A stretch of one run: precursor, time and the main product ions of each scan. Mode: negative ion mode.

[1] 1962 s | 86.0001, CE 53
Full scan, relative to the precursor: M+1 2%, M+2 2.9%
{54.4324, 5}; {65.9551, 5}; {71.3645, 5}; {86.0001, 100}

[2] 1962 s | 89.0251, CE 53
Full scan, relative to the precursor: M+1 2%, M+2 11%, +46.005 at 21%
{53.3096, 11}; {54.8080, 9}; {60.4397, 10}; {65.6816, 11}; {89.0254, 100}

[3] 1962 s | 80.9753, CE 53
{53.8192, 98}; {66.1797, 86}; {71.9045, 100}

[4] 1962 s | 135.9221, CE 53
{61.9884, 100}; {107.9136, 6}; {126.1014, 6}; {130.0774, 7}

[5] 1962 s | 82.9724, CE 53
{56.0285, 100}

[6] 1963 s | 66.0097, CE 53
{66.0098, 100}

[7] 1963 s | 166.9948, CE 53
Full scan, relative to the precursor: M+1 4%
{58.7031, 17}; {61.1316, 14}; {68.9957, 100}; {86.7367, 24}; {87.1087, 18}; {91.9936, 22}; {111.5084, 16}

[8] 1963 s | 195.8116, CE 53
{60.9522, 36}; {61.9884, 57}; {74.9965, 32}; {160.8434, 100}

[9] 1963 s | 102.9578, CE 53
{61.9885, 100}; {69.0649, 31}; {91.9916, 61}

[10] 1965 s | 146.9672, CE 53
{61.9884, 100}

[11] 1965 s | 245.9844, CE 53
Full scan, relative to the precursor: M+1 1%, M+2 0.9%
{61.9883, 100}; {68.9960, 2}

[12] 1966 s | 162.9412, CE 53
{61.9883, 100}; {62.7113, 2}; {75.2979, 2}; {77.4390, 2}; {88.7677, 2}; {104.0631, 2}; {112.5574, 2}

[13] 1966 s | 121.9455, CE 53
{61.9884, 100}; {67.0059, 2}; {94.0307, 3}; {111.9310, 3}

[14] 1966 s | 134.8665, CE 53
{65.0145, 8}; {92.0262, 25}; {99.9269, 7}; {134.8669, 100}

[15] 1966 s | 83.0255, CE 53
{65.0012, 9}; {65.4493, 7}; {71.4322, 8}; {77.4415, 9}; {78.0488, 9}; {83.0255, 100}

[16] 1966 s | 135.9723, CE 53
{61.9883, 100}; {88.1011, 5}; {91.9940, 6}; {135.9722, 24}

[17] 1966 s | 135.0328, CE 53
{58.0351, 26}; {65.0146, 76}; {92.0262, 100}; {97.8592, 32}; {99.9272, 77}; {135.0323, 57}

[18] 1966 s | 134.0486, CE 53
{53.1778, 31}; {55.4515, 27}; {59.4935, 32}; {62.4773, 31}; {90.0106, 39}; {107.0378, 48}; {108.2688, 38}; {132.4466, 35}; {134.0486, 100}

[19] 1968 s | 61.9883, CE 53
{61.9884, 100}

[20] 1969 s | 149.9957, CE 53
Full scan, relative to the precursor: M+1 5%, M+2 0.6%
{52.9150, 20}; {60.0771, 17}; {61.0687, 20}; {78.0765, 19}; {91.9905, 22}; {106.0061, 59}; {130.9061, 25}; {149.9963, 100}

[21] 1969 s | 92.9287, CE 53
{52.0759, 21}; {64.0069, 35}; {65.0147, 92}; {92.9289, 100}

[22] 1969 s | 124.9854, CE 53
{61.9883, 100}; {70.5033, 3}; {91.9913, 4}; {96.9608, 6}; {99.4968, 4}; {102.4659, 4}

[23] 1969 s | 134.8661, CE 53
{76.0286, 6}; {91.9895, 12}; {91.9944, 8}; {92.0262, 20}; {99.9270, 24}; {106.9343, 6}; {113.9838, 6}; {134.8669, 100}

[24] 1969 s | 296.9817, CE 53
{68.9959, 100}; {76.0741, 18}; {79.9576, 20}; {91.9897, 30}; {119.0515, 25}; {135.0356, 18}; {183.0127, 32}; {208.0244, 19}; {292.9543, 21}

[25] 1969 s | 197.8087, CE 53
{59.0241, 20}; {61.9884, 100}; {91.9921, 26}; {153.0077, 22}; {162.8406, 53}

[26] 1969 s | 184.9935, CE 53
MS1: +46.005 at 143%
{50.1762, 13}; {62.1526, 15}; {63.5477, 17}; {68.9960, 100}; {70.3294, 17}; {71.5054, 14}; {71.5105, 18}; {91.9918, 35}; {92.9283, 16}

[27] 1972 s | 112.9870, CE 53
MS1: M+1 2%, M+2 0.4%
{68.9959, 100}; {112.9871, 3}

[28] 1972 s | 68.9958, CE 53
{51.1619, 81}; {51.4291, 96}; {52.8111, 91}; {54.1137, 81}; {60.0833, 85}; {63.1304, 94}; {66.9499, 100}

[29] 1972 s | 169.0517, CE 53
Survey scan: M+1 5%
{83.0141, 78}; {85.0301, 60}; {91.9936, 100}; {109.0311, 74}

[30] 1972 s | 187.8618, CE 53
{52.9509, 12}; {61.9883, 100}; {91.9916, 23}; {141.8692, 74}; {159.8811, 43}

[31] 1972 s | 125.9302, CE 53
{55.9834, 23}; {62.0176, 23}; {65.9986, 28}; {91.9915, 34}; {98.1089, 30}; {125.9300, 100}

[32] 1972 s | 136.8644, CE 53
{65.9986, 27}; {91.9888, 26}; {91.9935, 40}; {93.0354, 21}; {119.0515, 23}; {136.8642, 100}

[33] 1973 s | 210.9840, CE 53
{85.8948, 79}; {87.7687, 66}; {88.2886, 62}; {91.9914, 100}

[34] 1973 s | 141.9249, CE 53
{61.9891, 23}; {71.0702, 22}; {99.9271, 100}; {102.8975, 20}; {109.9357, 47}; {135.9543, 20}

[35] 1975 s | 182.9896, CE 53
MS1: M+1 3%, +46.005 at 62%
{68.9959, 100}; {112.9872, 26}

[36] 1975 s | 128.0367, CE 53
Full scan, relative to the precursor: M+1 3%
{59.8496, 15}; {90.4078, 17}; {91.9916, 20}; {96.9077, 17}; {118.4623, 15}; {128.0370, 100}

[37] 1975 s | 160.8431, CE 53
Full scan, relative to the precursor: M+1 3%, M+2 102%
{50.4698, 13}; {50.9273, 14}; {79.3311, 17}; {81.9662, 14}; {85.1261, 15}; {97.6196, 17}; {160.8436, 100}

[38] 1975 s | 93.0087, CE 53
{64.0070, 25}; {65.0147, 73}; {65.9987, 19}; {93.0103, 100}

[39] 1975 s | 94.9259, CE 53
{54.8777, 34}; {55.9733, 33}; {58.3802, 33}; {70.7346, 37}; {74.3798, 43}; {76.3693, 36}; {84.8007, 38}; {91.9919, 58}; {94.9264, 100}

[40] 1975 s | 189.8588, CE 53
{61.9883, 100}; {78.0163, 14}; {91.9888, 23}; {91.9940, 22}; {143.8665, 24}; {161.8776, 21}; {185.8492, 16}

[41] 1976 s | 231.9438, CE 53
{61.9883, 100}; {68.0334, 6}; {91.9905, 13}; {99.9270, 16}; {113.0727, 6}; {227.0126, 6}

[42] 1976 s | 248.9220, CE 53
{85.4438, 23}; {99.9269, 100}; {115.6737, 25}; {117.8341, 24}; {200.4936, 26}

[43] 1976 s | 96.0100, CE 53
{50.0034, 53}; {58.9793, 14}; {68.0143, 100}; {91.9673, 15}; {96.0101, 42}

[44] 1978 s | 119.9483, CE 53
{61.9884, 100}

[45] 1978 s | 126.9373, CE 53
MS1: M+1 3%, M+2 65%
{58.9607, 7}; {82.9466, 100}; {109.9825, 9}

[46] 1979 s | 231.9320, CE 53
{61.9884, 100}; {65.9725, 6}; {91.9923, 6}; {99.9270, 13}; {116.9305, 6}; {124.0211, 6}; {169.8441, 7}

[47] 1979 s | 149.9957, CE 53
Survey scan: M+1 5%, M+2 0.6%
{72.4930, 68}; {89.7048, 64}; {91.9926, 100}; {93.9631, 77}; {100.0544, 75}; {101.2066, 62}

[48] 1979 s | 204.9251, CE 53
{61.9884, 100}; {91.9894, 16}; {96.9302, 8}; {111.8417, 9}; {119.9487, 8}

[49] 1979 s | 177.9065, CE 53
{61.9883, 100}; {63.8913, 14}; {71.0533, 14}; {86.8908, 16}; {91.9908, 18}; {110.9887, 16}

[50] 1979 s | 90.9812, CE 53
{78.9547, 100}; {82.7579, 98}; {82.7630, 99}

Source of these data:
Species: Mus musculus
Acquired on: Thermo Q Exactive Orbitrap
Preparation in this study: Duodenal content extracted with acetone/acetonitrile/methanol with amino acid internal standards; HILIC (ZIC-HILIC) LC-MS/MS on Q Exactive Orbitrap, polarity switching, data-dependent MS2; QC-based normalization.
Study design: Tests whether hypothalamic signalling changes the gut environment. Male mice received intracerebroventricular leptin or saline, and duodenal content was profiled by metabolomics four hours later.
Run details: material: duodenum intestinal content; chromatography: HILIC; Merck SeQuant ZIC-HILIC (150 x 2.1 mm, 5 µm)
Study: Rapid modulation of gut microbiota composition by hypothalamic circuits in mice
